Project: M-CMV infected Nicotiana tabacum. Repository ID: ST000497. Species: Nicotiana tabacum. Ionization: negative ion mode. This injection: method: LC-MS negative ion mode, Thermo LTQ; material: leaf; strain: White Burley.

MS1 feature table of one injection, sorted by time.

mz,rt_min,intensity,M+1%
319.6,4.11,6.7e2,-
334.5,4.12,1.4e3,-
365.2,4.12,1.2e3,-
418.8,4.12,1.1e3,-
259.0,4.12,1.1e3,-
244.9,4.12,8.6e2,-
504.2,4.12,8.4e2,-
424.8,4.12,8.3e2,-
435.2,4.12,7.7e2,-
826.1,4.12,7.5e2,-
384.3,4.12,7.4e2,-
922.6,4.12,7.3e2,-
627.3,4.12,7.2e2,-
413.4,4.12,7.0e2,-
450.8,4.12,6.7e2,-
821.2,4.12,5.1e3,28
470.4,4.12,2.1e3,49
972.8,4.12,1.2e3,-
382.3,4.12,1.0e3,-
481.3,4.12,1.0e3,-
294.2,4.12,9.1e2,-
440.3,4.12,8.2e2,-
817.7,4.12,8.1e2,-
350.9,4.12,7.5e2,-
433.2,4.13,1.2e3,41
887.1,4.13,1.2e3,-
493.5,4.13,9.4e2,-
499.4,4.13,7.2e2,-
485.0,4.13,6.7e2,-
254.5,4.14,3.4e3,-
263.1,4.14,2.6e3,-
521.2,4.14,1.9e3,-
345.3,4.14,1.8e3,-
635.7,4.14,1.3e3,-
447.3,4.14,1.2e3,-
459.4,4.14,1.0e3,-
458.1,4.14,9.8e2,-
637.6,4.14,8.2e2,-
429.2,4.14,6.6e2,-
712.6,4.15,1.2e3,67
